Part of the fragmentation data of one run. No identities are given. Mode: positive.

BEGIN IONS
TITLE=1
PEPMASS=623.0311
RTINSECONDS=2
623.0334 100
540.0065 91
477.9902 37
558.0175 29
475.9935 23
393.9716 21
455.9873 17
413.9762 15
415.9734 12
331.9553 11
541.0110 10
351.9604 9
289.9433 7
457.9843 5
290.9283 5
478.9874 4
559.0215 4
125.9903 4
269.9369 4
287.9469 4
291.9384 4
329.9599 4
373.9648 4
349.9662 4
411.9832 4
END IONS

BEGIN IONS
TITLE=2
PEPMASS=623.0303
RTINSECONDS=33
623.0313 100
540.0055 94
477.9890 35
558.0168 33
393.9698 22
475.9928 21
455.9865 19
413.9753 14
415.9723 12
541.0084 12
331.9529 12
351.9600 9
457.9860 7
289.9430 6
353.9556 5
559.0210 4
395.9681 4
333.9494 4
287.9453 4
373.9635 4
290.9258 4
269.9359 4
478.9877 4
END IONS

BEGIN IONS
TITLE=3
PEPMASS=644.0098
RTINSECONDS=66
644.0122 100
300.8976 12
232.9063 11
226.9511 10
122.9251 7
368.8864 5
242.9288 4
164.9202 4
306.8578 4
248.8725 3
236.9076 3
158.9642 3
366.8897 2
444.8164 2
258.9017 2
446.8194 2
642.4042 2
190.9046 2
422.7701 2
369.0700 2
436.8586 2
446.8903 2
504.8732 2
256.9907 2
262.9060 2
207.0531 2
332.8392 2
405.8344 2
490.7895 2
379.8968 2
388.9296 1
431.0321 1
322.8211 1
467.8125 1
180.9567 1
384.8481 1
END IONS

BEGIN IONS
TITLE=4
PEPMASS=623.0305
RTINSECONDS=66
540.0070 100
623.0322 97
558.0170 28
477.9875 26
393.9734 20
475.9926 20
455.9827 19
413.9776 15
415.9757 13
541.0108 12
331.9572 11
351.9584 11
289.9438 10
353.9498 7
309.9518 7
248.9753 6
290.9276 5
559.0200 5
352.9484 5
310.9911 5
216.9261 5
395.9730 5
274.9352 5
311.9483 4
243.9419 4
290.0076 4
END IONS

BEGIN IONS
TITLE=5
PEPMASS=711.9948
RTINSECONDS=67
644.0094 100
242.9264 95
226.9500 82
304.8958 80
300.8954 54
368.8807 51
232.9044 49
158.9634 41
258.9044 39
236.9040 32
362.9266 28
164.9197 28
122.9228 26
288.9142 25
430.9124 22
174.9391 16
645.0171 15
272.9384 13
572.8489 13
356.9110 13
234.9128 12
438.8862 12
504.8681 12
316.8665 12
394.8576 11
602.0129 10
112.8970 10
446.8951 10
436.8586 10
646.0608 9
191.0781 9
178.9624 9
218.9212 9
166.9586 8
290.9138 8
409.9319 8
END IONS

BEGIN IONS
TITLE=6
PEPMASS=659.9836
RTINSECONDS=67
242.9267 100
226.9523 85
316.8731 37
248.8844 36
258.8994 29
158.9620 29
122.9245 25
378.9015 23
232.9058 18
300.8907 18
174.9399 15
106.9491 14
250.8745 14
320.8683 13
362.9223 12
190.9147 11
304.8919 10
260.9038 9
322.8651 9
252.8873 9
316.8320 9
318.8792 8
452.8496 8
368.8764 8
394.8700 8
462.8568 8
294.9275 8
504.8581 8
362.8566 7
319.1658 7
446.8896 7
514.8750 7
272.9414 7
244.9233 7
424.9032 6
228.9545 6
END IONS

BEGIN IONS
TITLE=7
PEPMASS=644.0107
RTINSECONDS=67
644.0125 100
226.9543 41
242.9248 21
304.8972 18
158.9629 16
122.9228 13
300.8890 13
258.9030 11
362.9226 7
232.9050 7
236.9010 6
174.9393 6
288.9216 6
430.9150 6
220.9344 5
244.9291 5
124.9212 5
394.8665 3
106.9477 3
440.8608 3
190.9069 3
352.9004 3
272.9447 3
289.9228 3
243.9373 3
290.8584 3
340.9360 3
375.8138 2
275.8752 2
290.9073 2
209.0037 2
248.8894 2
446.8936 2
379.9078 2
300.9350 2
306.8951 2
END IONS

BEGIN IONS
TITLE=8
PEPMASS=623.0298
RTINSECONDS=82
623.0326 100
540.0055 81
477.9891 33
558.0162 29
455.9881 21
393.9682 21
475.9900 20
331.9544 14
413.9777 14
415.9679 12
351.9597 9
541.0187 8
540.9973 8
289.9445 7
457.9842 6
478.9808 5
269.9409 5
373.9675 5
245.9373 5
329.9538 4
287.9492 4
END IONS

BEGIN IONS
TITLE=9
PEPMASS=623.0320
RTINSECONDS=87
623.0320 100
540.0054 87
477.9877 33
558.0151 31
475.9928 25
393.9679 14
455.9891 13
413.9781 13
415.9719 13
331.9520 9
541.0138 8
351.9622 8
457.9857 8
269.9383 5
353.9590 5
478.9849 5
395.9696 5
289.9459 4
204.9734 4
311.9484 4
291.9427 4
END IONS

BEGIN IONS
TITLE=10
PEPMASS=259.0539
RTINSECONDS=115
202.0701 100
127.0307 34
206.0660 28
220.0770 27
219.0727 23
203.0788 23
128.0401 16
201.0524 14
128.0728 14
218.0678 14
184.0813 10
185.0446 10
238.9417 9
214.1245 8
115.0744 8
138.0038 8
234.0489 8
155.0868 8
155.0565 7
253.1202 7
170.1033 7
187.1036 7
197.0890 6
240.1548 6
198.0833 6
242.1126 6
192.0854 6
142.0458 6
173.0927 6
241.1181 6
257.1678 6
114.0507 6
180.0650 6
197.1304 6
240.2183 6
177.0564 6
END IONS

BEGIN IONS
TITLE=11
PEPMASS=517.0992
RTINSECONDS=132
202.0720 100
401.1145 60
203.0796 39
294.1151 35
327.0891 24
127.0312 23
232.0268 21
402.1191 16
170.0943 11
356.0952 10
286.1389 9
357.1136 8
295.1152 8
301.1315 7
150.0549 7
280.0813 7
403.1277 7
201.0625 7
306.1183 7
234.0455 6
377.1185 6
220.0857 6
235.9983 6
399.1188 6
258.0638 6
261.0195 6
141.0566 5
179.0468 5
343.1660 5
181.0942 5
229.0503 5
221.0951 5
419.1271 5
379.1111 5
343.7347 5
196.9734 5
END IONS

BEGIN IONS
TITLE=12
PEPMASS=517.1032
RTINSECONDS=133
202.0722 100
294.1076 64
401.1145 61
127.0336 37
402.1189 24
203.0774 20
232.0310 19
357.1271 16
127.0869 16
200.0475 14
403.1183 11
295.1084 11
192.0845 10
204.0883 10
328.0978 9
406.1724 9
419.1166 8
356.0963 8
97.0275 8
204.0678 8
144.9907 7
230.0953 7
192.1079 7
343.0413 7
201.0649 7
192.2315 7
296.1172 7
303.1670 7
146.0649 7
131.0508 6
198.0640 6
206.1287 6
191.0781 6
159.0768 6
305.0909 6
271.0576 6
END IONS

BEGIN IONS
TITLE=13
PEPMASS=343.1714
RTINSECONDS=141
343.1737 100
209.0915 69
286.1537 40
181.0996 40
251.1171 34
215.1142 20
206.0894 14
116.0667 13
240.1496 11
268.1408 11
223.1176 11
115.0895 10
154.0612 10
140.0822 10
112.0860 9
100.0182 7
127.0855 6
113.0690 6
201.0877 6
166.0629 6
172.1109 6
269.1273 6
193.0993 6
284.1273 6
242.1194 6
252.1100 6
226.1190 5
326.1490 5
287.1485 5
288.1532 5
173.0916 5
238.1189 5
169.0546 5
118.0573 5
207.0820 4
181.0590 4
END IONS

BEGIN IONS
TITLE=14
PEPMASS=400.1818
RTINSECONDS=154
127.0862 100
246.1071 23
400.1830 21
189.0871 18
110.0739 15
343.1656 12
167.0426 12
286.1506 12
225.0249 11
213.0830 10
279.0668 10
155.0770 10
100.0529 10
355.1672 9
149.0644 9
247.1208 9
272.9035 8
181.1004 8
268.1389 8
294.1239 8
129.0766 8
342.1322 8
195.0782 8
253.0889 8
272.1356 8
178.0944 8
188.0907 8
171.0742 7
228.1090 7
398.1965 7
102.0514 7
227.0628 7
207.0192 7
203.0679 7
323.1667 7
212.1104 7
END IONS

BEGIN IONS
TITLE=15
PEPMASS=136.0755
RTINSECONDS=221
110.0335 100
119.0349 59
107.0489 30
109.0510 12
120.0380 9
108.0551 8
END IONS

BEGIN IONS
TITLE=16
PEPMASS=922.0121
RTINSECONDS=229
922.0130 100
182.0778 12
306.0906 9
383.0939 8
740.1423 8
217.0806 8
749.1959 7
842.1804 7
446.9796 7
186.0603 7
346.1016 6
183.0716 6
286.1749 6
530.0769 6
395.0558 6
398.8072 6
578.1481 6
381.8791 6
609.9368 6
289.2746 5
481.2102 5
516.7576 5
713.7878 5
END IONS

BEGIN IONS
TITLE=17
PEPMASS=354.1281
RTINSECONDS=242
136.0760 100
163.0054 21
177.9919 14
132.9642 10
212.9336 9
193.0425 9
195.9977 8
151.9771 8
251.1041 7
119.0510 7
191.1165 7
283.0081 7
146.0008 7
139.0498 7
142.1051 7
156.0258 6
145.0446 6
162.9690 6
309.0811 6
218.0169 6
108.9557 5
120.0508 5
249.1206 5
118.0520 5
163.9754 5
165.9917 5
152.0616 5
174.0357 5
147.9620 5
254.9443 5
281.0387 5
193.0970 4
281.1548 4
190.0347 4
145.9698 4
183.0172 4
END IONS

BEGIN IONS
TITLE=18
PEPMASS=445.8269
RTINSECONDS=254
153.0407 100
285.8937 54
267.8839 30
249.8714 24
365.8637 13
268.8888 11
347.8477 10
269.8842 5
98.9863 5
154.0455 5
308.9084 4
350.8918 4
195.0396 4
185.0582 4
205.9270 3
311.1137 3
443.0840 3
143.0798 3
147.0969 3
129.1094 3
169.0293 3
169.0953 3
240.1306 3
338.2065 2
END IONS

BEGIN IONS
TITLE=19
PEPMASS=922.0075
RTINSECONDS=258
922.0063 100
430.8605 36
350.9022 13
332.8848 10
528.8389 10
448.8716 6
416.8731 5
569.2748 4
438.2023 4
427.8155 4
530.8406 4
252.9157 4
455.1400 4
354.8727 3
338.8950 3
153.0391 3
435.7237 3
604.2843 3
236.0835 3
790.9824 3
352.8931 3
668.2206 3
END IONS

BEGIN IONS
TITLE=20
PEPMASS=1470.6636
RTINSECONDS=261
196.9609 100
392.9146 96
490.8904 95
294.9362 91
588.8702 60
686.8504 35
784.8248 25
882.8012 10
590.8634 7
251.0123 7
296.9406 7
980.7685 6
688.8593 5
1078.7537 5
884.7814 5
394.9077 4
446.9697 4
786.8167 4
1176.7385 4
1372.6871 3
348.9946 3
492.8938 3
98.9850 3
392.8494 3
528.8549 3
687.8443 3
595.8470 2
1154.7883 2
198.9659 2
794.9666 2
1352.7229 2
480.9982 2
589.9081 2
END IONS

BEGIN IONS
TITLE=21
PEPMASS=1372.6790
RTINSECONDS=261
294.9368 100
490.8947 90
392.9142 85
196.9610 68
588.8748 30
686.8514 18
98.9840 14
784.8163 12
980.7889 8
348.9904 6
394.9210 5
251.0116 5
392.1515 4
295.9431 3
786.8199 3
882.8007 3
1080.7412 3
626.8181 3
492.8977 3
393.0685 3
198.9644 3
643.8823 3
296.9359 3
688.8512 3
244.0169 3
528.8258 3
566.7949 3
979.6024 3
883.8111 2
392.9776 2
724.8240 2
853.8835 2
904.7666 2
785.9664 2
490.9883 2
512.8676 2
END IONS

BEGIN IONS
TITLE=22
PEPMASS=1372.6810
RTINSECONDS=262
392.9147 100
196.9612 95
294.9391 74
490.8921 64
588.8676 40
686.8450 16
784.8094 14
98.9829 11
882.7964 9
251.0191 7
153.0414 5
393.9196 5
296.9447 5
1078.7690 3
688.8483 3
116.9948 3
394.9270 3
980.7562 3
589.8608 3
592.8692 3
198.9574 3
187.0733 2
492.8949 2
786.8067 2
392.2994 2
316.9306 2
590.8904 2
329.1227 2
196.9002 2
724.8093 2
413.7264 2
641.7728 2
494.4362 2
599.0077 2
332.1233 2
474.2138 2
END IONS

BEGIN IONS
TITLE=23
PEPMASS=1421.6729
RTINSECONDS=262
196.9605 100
294.9379 73
392.9138 66
490.8906 55
588.8694 44
686.8417 38
784.8125 19
251.0184 17
882.8063 14
446.9648 13
348.9925 12
980.7776 10
590.8739 10
492.8950 8
1078.7534 7
153.0350 4
688.8522 4
543.8118 4
393.0136 4
1274.6818 4
641.7720 4
740.8959 3
1080.7745 3
490.8279 3
337.0493 3
642.9842 3
98.9860 3
1274.7485 3
544.9503 3
237.0797 3
686.9197 3
837.7556 3
884.8518 3
491.0254 3
452.7267 3
198.9695 3
END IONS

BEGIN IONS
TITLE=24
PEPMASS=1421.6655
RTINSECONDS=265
196.9606 100
490.8927 70
392.9130 62
294.9404 60
588.8630 54
686.8439 28
784.8220 15
446.9669 12
882.8220 11
251.0254 9
980.7554 8
153.0434 6
1078.7605 5
348.9873 5
98.9767 4
688.8539 4
444.0945 3
196.9090 3
414.8779 3
390.1784 3
860.7698 3
884.7919 3
936.8206 3
544.9559 3
642.7818 3
492.9114 3
980.8250 2
784.7400 2
154.0378 2
641.8250 2
1372.6859 2
686.5880 2
528.8342 2
392.8622 2
445.8203 2
END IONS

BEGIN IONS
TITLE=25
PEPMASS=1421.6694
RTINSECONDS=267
196.9613 100
294.9372 65
392.9142 63
490.8903 53
686.8497 28
784.8157 27
588.8763 27
882.7943 19
251.0181 18
153.0368 10
980.7769 9
348.9955 9
446.9756 6
544.9545 6
1078.7581 4
1176.7141 4
98.9845 4
393.9032 3
786.8124 3
409.9455 3
153.0628 3
878.7921 3
350.9879 3
588.9409 3
590.8831 3
642.9159 3
198.9844 3
293.1635 3
445.8266 2
554.1979 2
610.8444 2
734.0281 2
684.0916 2
300.0724 2
691.3837 2
738.0475 2
END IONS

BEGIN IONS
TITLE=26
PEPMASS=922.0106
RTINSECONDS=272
922.0178 100
430.8628 29
350.8963 17
433.9642 4
534.8187 3
308.1398 3
240.1001 3
789.9863 3
528.8192 3
136.9412 3
381.1967 3
252.9049 2
332.8733 2
END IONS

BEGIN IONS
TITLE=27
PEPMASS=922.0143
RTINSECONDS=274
922.0049 100
430.8611 24
350.8875 23
332.8825 12
338.8955 5
368.9075 5
445.8221 4
234.9196 4
432.8720 4
311.1664 4
528.8273 4
448.8692 4
350.7446 3
429.0505 3
172.1037 3
442.1952 3
334.1509 3
567.9268 3
397.8810 3
433.9634 3
319.9359 3
656.9791 3
END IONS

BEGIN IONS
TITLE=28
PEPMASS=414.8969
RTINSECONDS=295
120.9659 100
218.9446 18
254.9537 17
336.9024 11
256.9425 11
127.0881 9
300.8858 9
138.9799 8
98.0653 8
149.0583 7
105.0317 7
220.9123 6
352.1914 6
167.0799 5
227.0598 5
338.1369 5
298.1047 5
116.0115 4
183.0346 4
235.1422 4
310.0819 4
236.9445 4
130.0587 4
189.0897 4
150.0740 4
292.7919 4
143.0808 4
195.1110 4
255.9518 4
116.0679 4
212.1075 4
241.1053 4
256.9138 4
140.0699 3
END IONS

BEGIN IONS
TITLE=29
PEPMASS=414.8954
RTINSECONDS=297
120.9655 100
256.9392 24
218.9409 18
318.8904 17
336.9112 16
298.1115 11
254.9521 11
187.0780 11
361.1767 9
240.0908 9
169.0859 8
143.0870 7
302.1282 7
105.0315 7
201.0854 7
150.0545 7
334.9203 7
127.0843 7
149.0528 7
285.1833 7
170.0984 6
257.9435 6
220.0480 6
226.1211 6
240.1198 5
END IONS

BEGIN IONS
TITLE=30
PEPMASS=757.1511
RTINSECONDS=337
225.0167 100
243.0258 49
405.0759 39
127.0362 28
98.9834 17
207.0054 14
226.0239 12
171.0057 10
622.0419 9
374.8819 9
227.0177 8
199.9904 8
559.2256 8
546.1971 8
261.0309 8
172.0593 8
243.1072 8
267.0258 8
127.0942 7
423.0591 7
447.7668 7
109.0338 7
195.0129 7
128.0736 7
647.9559 7
445.0606 7
281.0534 6
356.9591 6
423.1050 6
615.7191 6
181.0964 6
224.9638 6
427.9382 6
244.0294 6
345.9380 5
END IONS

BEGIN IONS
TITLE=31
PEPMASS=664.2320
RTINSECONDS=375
259.0930 100
241.0826 71
148.0589 26
195.0742 25
231.1015 15
370.1246 14
388.1244 14
213.0806 13
622.0325 12
277.0971 11
352.1120 10
102.0549 9
324.1154 8
260.0939 7
664.2354 7
167.0773 7
342.1317 7
371.1292 7
406.1399 6
517.1830 6
489.1873 5
232.0938 5
306.1105 5
481.1667 5
261.1037 5
276.0897 4
482.1706 4
445.0909 4
570.2777 4
103.0580 4
271.1057 4
344.0103 3
389.1324 3
558.0186 3
243.0331 3
288.0988 3
END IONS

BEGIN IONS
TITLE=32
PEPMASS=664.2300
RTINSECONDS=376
259.0926 100
241.0826 89
231.0978 52
370.1235 40
388.1337 31
213.0859 27
148.0593 26
102.0554 25
352.1201 24
664.2324 20
371.1238 17
195.0771 13
130.0492 13
277.1032 13
167.0848 11
342.1308 10
622.0369 10
260.0900 9
463.1455 7
500.1658 7
499.1556 6
242.0816 6
223.0712 6
306.1098 5
353.1075 5
324.1167 5
389.1372 5
517.1921 5
408.1282 4
471.1761 4
306.9913 4
469.1382 4
481.1400 4
481.1885 3
227.0704 3
372.1183 3
END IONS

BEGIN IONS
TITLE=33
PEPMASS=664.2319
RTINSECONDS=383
241.0808 100
259.0924 80
231.0976 48
213.0860 34
148.0596 28
102.0552 27
370.1240 21
388.1391 20
195.0755 17
352.1141 16
167.0829 14
242.0812 12
277.1002 12
260.0930 11
130.0512 9
232.1027 9
406.1456 8
622.0244 8
342.1268 7
499.1642 7
517.1761 6
371.1294 6
389.1397 5
463.1511 4
129.0678 4
287.0862 4
517.1260 4
471.1788 3
417.1310 3
186.0742 3
646.2295 3
500.1745 3
187.0759 3
546.1784 3
489.1837 3
481.1530 3
END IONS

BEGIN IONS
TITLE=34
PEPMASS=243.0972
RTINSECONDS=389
197.0917 100
225.0912 26
141.0677 15
198.0949 15
169.0996 9
243.0962 6
150.0738 4
129.1049 4
165.0703 4
132.0607 4
181.0699 4
151.0895 4
160.9880 4
206.9739 3
155.0802 3
152.0724 3
120.0825 3
162.0503 3
241.1551 3
END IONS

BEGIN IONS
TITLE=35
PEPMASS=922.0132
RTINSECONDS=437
922.0086 100
121.0871 12
166.0872 10
678.0207 9
120.0819 8
463.1710 8
631.2292 7
527.0153 7
278.8589 7
566.3002 7
505.4519 7
775.9720 6
674.7250 6
262.8918 5
813.7296 5
672.6795 5
526.7180 5
277.0887 5
211.0618 5
263.1423 5
762.9216 5
END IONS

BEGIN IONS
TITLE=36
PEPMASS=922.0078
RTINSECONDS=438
922.0073 100
166.0861 22
709.0762 8
527.6998 7
526.0117 7
416.8051 7
166.0305 6
832.0308 6
186.0748 6
389.1486 6
411.6599 6
120.0800 6
341.2188 5
579.7446 5
796.8958 5
501.8828 5
787.1406 5
404.8122 5
497.0511 5
END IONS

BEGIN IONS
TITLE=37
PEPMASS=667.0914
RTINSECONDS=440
622.0272 100
623.0319 15
188.0657 13
418.7960 8
120.0854 8
540.0106 8
308.0269 7
534.2370 7
142.9389 6
201.0901 6
338.9915 5
420.7470 5
405.9790 5
665.2807 5
140.8781 5
END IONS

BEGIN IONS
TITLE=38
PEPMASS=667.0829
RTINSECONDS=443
622.0347 100
623.0300 16
624.0461 12
539.9931 11
166.0875 10
241.0843 10
102.0529 7
567.2138 6
150.0516 6
218.0852 6
357.1082 6
620.0200 5
541.0290 5
621.9274 5
573.8128 5
189.0751 5
195.0888 5
286.9604 5
479.0007 5
165.0689 5
238.9548 5
436.7695 5
352.1203 5
END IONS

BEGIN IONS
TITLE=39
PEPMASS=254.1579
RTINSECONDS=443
195.1133 100
125.0701 13
167.1194 11
196.1178 11
169.1313 7
194.1308 7
136.0671 7
197.1292 7
112.0894 4
176.9579 3
98.0583 3
168.1269 3
239.1583 3
127.0875 3
185.1116 3
185.8855 3
221.1141 3
139.0698 3
END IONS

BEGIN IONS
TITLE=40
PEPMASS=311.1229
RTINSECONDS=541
137.0235 100
140.0699 25
100.0776 11
138.0242 10
194.0464 10
166.0521 8
101.0606 7
197.1284 6
157.0976 6
109.0313 4
164.1058 4
141.0724 3
146.0576 3
229.1039 3
114.0912 3
129.0631 3
130.0600 3
144.0864 3
147.1194 3
128.0716 3
101.1136 2
205.0973 2
275.1346 2
134.0645 2
153.0691 2
175.1080 2
147.0945 2
166.1371 2
120.0782 2
191.0232 2
266.1069 2
267.1292 2
195.1176 2
147.0695 2
196.0867 2
151.1201 2
END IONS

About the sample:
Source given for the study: Colostethus panamansis
Instrument: maXis
Sample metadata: medium: R2A broth; extract: ethyl acetate; setting: dorsal skin
Dataset: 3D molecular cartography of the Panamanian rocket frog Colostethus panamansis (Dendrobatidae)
